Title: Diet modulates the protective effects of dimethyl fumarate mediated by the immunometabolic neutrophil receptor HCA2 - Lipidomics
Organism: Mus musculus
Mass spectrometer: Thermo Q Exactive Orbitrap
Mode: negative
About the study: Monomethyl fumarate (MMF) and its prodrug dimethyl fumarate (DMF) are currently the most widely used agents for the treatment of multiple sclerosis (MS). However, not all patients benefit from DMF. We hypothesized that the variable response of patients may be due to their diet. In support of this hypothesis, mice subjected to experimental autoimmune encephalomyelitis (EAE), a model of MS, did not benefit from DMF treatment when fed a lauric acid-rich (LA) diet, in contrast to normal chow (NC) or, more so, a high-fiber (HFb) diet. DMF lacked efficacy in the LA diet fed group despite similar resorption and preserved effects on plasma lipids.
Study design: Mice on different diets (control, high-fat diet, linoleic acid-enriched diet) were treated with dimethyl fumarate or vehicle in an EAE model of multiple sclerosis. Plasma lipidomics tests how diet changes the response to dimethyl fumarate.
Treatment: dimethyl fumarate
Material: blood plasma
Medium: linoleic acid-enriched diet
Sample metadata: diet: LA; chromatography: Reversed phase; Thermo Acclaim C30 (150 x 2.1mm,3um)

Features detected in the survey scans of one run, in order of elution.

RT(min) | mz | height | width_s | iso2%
13.70 | 609.560 | 4.4e5 | 14 | -
13.70 | 1198.564 | 4.3e5 | 36 | 24
13.70 | 794.574 | 3.1e5 | 14 | -
13.70 | 1266.550 | 2.7e5 | 36 | 26
13.70 | 805.647 | 2.4e5 | 17 | -
13.70 | 563.554 | 1.5e5 | 14 | -
13.70 | 800.610 | 1.2e5 | 18 | -
13.70 | 1402.525 | 1.1e5 | 29 | -
13.70 | 803.567 | 1.1e5 | 66 | -
13.70 | 1120.543 | 1.0e5 | 33 | -
13.70 | 1144.592 | 1.0e5 | 39 | -
13.70 | 1079.578 | 9.3e4 | 36 | -
13.70 | 1470.512 | 8.3e4 | 23 | -
13.70 | 930.588 | 7.9e4 | 14 | -
13.70 | 1280.567 | 7.5e4 | 20 | -
13.70 | 626.550 | 7.2e4 | 11 | -
13.70 | 1348.556 | 6.0e4 | 20 | -
13.70 | 1106.621 | 5.5e4 | 14 | -
13.70 | 1215.554 | 5.3e4 | 20 | -
13.70 | 798.648 | 5.3e4 | 11 | -
13.70 | 1283.541 | 5.2e4 | 17 | -
13.70 | 1256.517 | 5.2e4 | 23 | -
13.70 | 1416.548 | 4.7e4 | 11 | -
13.70 | 452.924 | 4.7e4 | 11 | -
13.70 | 1187.569 | 4.5e4 | 20 | -
13.70 | 1324.503 | 4.5e4 | 17 | -
13.70 | 1377.514 | 4.1e4 | 20 | -
13.70 | 745.624 | 4.0e4 | 11 | -
13.70 | 1156.594 | 3.6e4 | 20 | -
13.70 | 1392.496 | 3.4e4 | 14 | -
13.75 | 870.625 | 4.6e5 | 20 | -
13.75 | 1011.665 | 1.3e5 | 18 | -
13.75 | 1079.649 | 8.9e4 | 14 | -
13.75 | 938.613 | 8.4e4 | 14 | -
13.75 | 1147.567 | 7.4e4 | 36 | -
13.75 | 896.641 | 4.8e4 | 30 | -
13.75 | 1192.545 | 4.7e4 | 17 | -
13.75 | 1065.600 | 4.6e4 | 23 | -
13.80 | 890.632 | 2.8e5 | 18 | -
13.80 | 943.677 | 2.5e5 | 18 | 20
13.80 | 688.591 | 2.4e5 | 16 | -
13.80 | 815.667 | 1.3e5 | 18 | -
13.80 | 1657.289 | 1.1e5 | 16 | -
13.80 | 1725.268 | 9.6e4 | 16 | -
13.80 | 1355.845 | 8.8e4 | 12 | -
13.80 | 1793.262 | 8.2e4 | 16 | -
13.80 | 1319.578 | 7.1e4 | 22 | -
13.80 | 888.629 | 5.8e4 | 11 | -
13.80 | 1057.579 | 5.3e4 | 17 | -
13.80 | 1005.560 | 5.1e4 | 17 | -
13.80 | 1125.570 | 4.8e4 | 21 | -
13.80 | 1073.549 | 4.7e4 | 24 | -
13.84 | 780.639 | 1.1e6 | 12 | 14
13.84 | 979.639 | 8.0e5 | 19 | 17
13.84 | 836.585 | 6.1e5 | 19 | -
13.84 | 636.596 | 5.9e5 | 16 | -
13.84 | 1047.627 | 5.1e5 | 19 | 18
13.84 | 682.602 | 3.7e5 | 16 | -
13.84 | 754.577 | 3.3e5 | 28 | -
13.84 | 1115.614 | 3.1e5 | 22 | 20
13.84 | 1646.978 | 2.9e5 | 16 | 34
13.84 | 870.669 | 2.5e5 | 12 | -
13.84 | 816.616 | 2.4e5 | 16 | -
13.84 | 1183.602 | 2.1e5 | 19 | -
13.84 | 642.585 | 1.7e5 | 12 | -
13.84 | 1510.901 | 1.5e5 | 16 | -
13.84 | 894.627 | 1.4e5 | 16 | -
13.84 | 1251.589 | 1.1e5 | 22 | -
13.84 | 699.591 | 7.0e4 | 13 | -
13.84 | 989.596 | 6.7e4 | 12 | -
13.84 | 887.690 | 6.4e4 | 16 | -
13.84 | 1699.258 | 5.4e4 | 12 | -
13.84 | 409.312 | 4.1e4 | 72 | -
13.90 | 1604.868 | 7.7e5 | 16 | 42
13.90 | 1008.724 | 5.4e5 | 16 | 21
13.90 | 932.709 | 4.7e5 | 11 | -
13.90 | 905.672 | 4.6e5 | 14 | -
13.90 | 1469.396 | 3.7e5 | 13 | -
13.90 | 1672.857 | 3.4e5 | 16 | 39
13.90 | 962.719 | 2.6e5 | 14 | -
13.90 | 673.576 | 2.3e5 | 16 | -
13.90 | 667.515 | 2.2e5 | 168 | -
13.90 | 1571.879 | 1.7e5 | 13 | -
13.90 | 1076.711 | 1.4e5 | 14 | -
13.90 | 1387.873 | 1.4e5 | 13 | -
13.90 | 2282.516 | 1.1e5 | 13 | -
13.90 | 2351.497 | 1.1e5 | 13 | -
13.90 | 904.766 | 1.1e5 | 14 | -
13.90 | 1550.895 | 1.0e5 | 16 | -
13.90 | 1740.846 | 1.0e5 | 16 | -
13.90 | 2257.498 | 6.2e4 | 13 | -
13.90 | 1618.888 | 5.8e4 | 13 | -
13.90 | 762.568 | 5.4e4 | 27 | -
13.90 | 766.541 | 3.7e4 | 23 | -
13.95 | 656.586 | 8.7e5 | 14 | 11
13.95 | 956.670 | 6.8e5 | 16 | 18
13.95 | 878.652 | 6.3e5 | 14 | 46
13.95 | 1452.900 | 3.8e5 | 16 | 40
13.95 | 1024.659 | 1.6e5 | 14 | -
13.95 | 646.557 | 1.5e5 | 14 | -
13.95 | 926.919 | 7.2e4 | 19 | -
13.95 | 960.912 | 6.5e4 | 14 | -
13.95 | 892.923 | 6.0e4 | 16 | -
13.95 | 716.563 | 5.7e4 | 13 | -
14.02 | 828.661 | 2.0e5 | 13 | -
14.02 | 820.612 | 1.4e5 | 25 | -
14.02 | 1219.810 | 1.2e5 | 13 | -
14.02 | 856.572 | 7.6e4 | 13 | -
14.07 | 1500.920 | 5.7e5 | 16 | 41
14.07 | 828.597 | 5.5e5 | 16 | -
14.07 | 788.585 | 4.9e5 | 19 | -
14.07 | 873.677 | 3.8e5 | 16 | -
14.07 | 849.674 | 3.5e5 | 19 | 16
14.07 | 918.663 | 2.9e5 | 22 | -
14.07 | 846.568 | 2.3e5 | 13 | -
14.07 | 896.584 | 1.3e5 | 13 | -
14.07 | 914.555 | 1.2e5 | 28 | -
14.07 | 982.544 | 9.9e4 | 19 | -
14.07 | 917.662 | 7.1e4 | 13 | -
14.07 | 941.667 | 7.0e4 | 12 | -
14.07 | 668.519 | 5.6e4 | 78 | -
14.07 | 789.648 | 5.5e4 | 13 | -
14.07 | 1032.559 | 4.7e4 | 18 | -
14.07 | 1569.911 | 4.3e4 | 12 | -
14.07 | 992.551 | 4.2e4 | 15 | -
14.07 | 1054.642 | 4.0e4 | 12 | -
14.07 | 1140.597 | 3.5e4 | 15 | -
14.07 | 791.603 | 3.4e4 | 23 | -
14.12 | 868.648 | 7.2e5 | 19 | -
14.12 | 820.552 | 2.5e5 | 15 | -
14.12 | 1265.814 | 1.5e5 | 15 | -
14.12 | 936.635 | 1.1e5 | 19 | -
14.12 | 998.643 | 1.1e5 | 12 | -
14.12 | 864.617 | 1.0e5 | 19 | -
14.12 | 766.579 | 9.3e4 | 15 | -
14.12 | 956.527 | 8.3e4 | 12 | -
14.12 | 1004.623 | 6.5e4 | 15 | -
14.12 | 1024.515 | 6.3e4 | 12 | -
14.12 | 808.627 | 5.0e4 | 21 | -
14.12 | 1066.631 | 4.3e4 | 15 | -
14.12 | 970.596 | 3.9e4 | 23 | -
14.17 | 930.655 | 3.4e5 | 15 | 16
14.17 | 757.625 | 3.2e5 | 27 | 15
14.17 | 852.634 | 2.1e5 | 12 | 40
14.17 | 802.644 | 1.2e5 | 12 | -
14.17 | 888.538 | 1.1e5 | 15 | -
14.17 | 662.612 | 9.8e4 | 12 | -
14.17 | 708.618 | 7.3e4 | 12 | -
14.17 | 756.640 | 6.7e4 | 12 | -
14.17 | 910.619 | 5.1e4 | 12 | -
14.17 | 1092.503 | 4.2e4 | 12 | -
14.21 | 914.615 | 6.3e5 | 20 | 14
14.21 | 952.631 | 5.4e5 | 20 | 31
14.21 | 870.567 | 4.5e5 | 15 | -
14.21 | 982.602 | 4.4e5 | 20 | 17
14.21 | 786.606 | 3.4e5 | 23 | -
14.21 | 1020.619 | 3.3e5 | 17 | 36
14.21 | 1050.590 | 3.2e5 | 20 | 18
14.21 | 812.585 | 3.2e5 | 15 | -
14.21 | 1118.578 | 2.3e5 | 20 | 15
14.21 | 1088.606 | 2.1e5 | 20 | 46
14.21 | 1186.565 | 1.8e5 | 17 | -
14.21 | 824.621 | 1.8e5 | 23 | -
14.21 | 1156.594 | 1.6e5 | 17 | 41
14.21 | 1254.552 | 1.2e5 | 23 | -
14.21 | 1224.581 | 1.1e5 | 17 | 40
14.21 | 1322.540 | 9.6e4 | 20 | -
14.21 | 1178.783 | 9.4e4 | 12 | -
14.21 | 1292.570 | 7.0e4 | 20 | 62
14.21 | 1360.557 | 5.4e4 | 17 | -
14.21 | 735.504 | 5.0e4 | 75 | -
14.21 | 838.562 | 4.2e4 | 21 | -
14.21 | 1108.545 | 3.7e4 | 12 | -
14.21 | 1035.631 | 3.6e4 | 15 | -
14.21 | 904.585 | 3.5e4 | 12 | -
14.21 | 1103.618 | 3.5e4 | 20 | -
14.21 | 972.569 | 3.4e4 | 39 | -
14.27 | 938.555 | 2.2e5 | 12 | -
14.27 | 869.683 | 1.7e5 | 20 | -
14.27 | 1006.541 | 1.7e5 | 14 | 28
14.27 | 1074.528 | 1.2e5 | 14 | 38
14.27 | 1193.794 | 1.1e5 | 14 | 30
14.27 | 1142.516 | 7.7e4 | 14 | -
14.27 | 1390.528 | 6.8e4 | 20 | -
14.27 | 1147.788 | 6.3e4 | 12 | -
14.27 | 1210.501 | 5.6e4 | 12 | -
14.27 | 1458.517 | 5.4e4 | 17 | -
14.27 | 937.675 | 4.6e4 | 33 | -
14.27 | 1278.487 | 3.8e4 | 12 | -
14.32 | 794.655 | 8.1e5 | 14 | 13
14.32 | 892.648 | 7.6e5 | 20 | -
14.32 | 838.600 | 6.0e5 | 17 | 15
14.32 | 910.658 | 5.1e5 | 23 | -
14.32 | 908.645 | 3.5e5 | 26 | -
14.32 | 960.636 | 1.3e5 | 17 | -
14.32 | 906.587 | 1.2e5 | 17 | -
14.32 | 978.648 | 9.2e4 | 20 | -
14.32 | 976.635 | 8.0e4 | 20 | -
14.32 | 1028.625 | 7.1e4 | 23 | -
14.32 | 974.576 | 6.5e4 | 17 | -
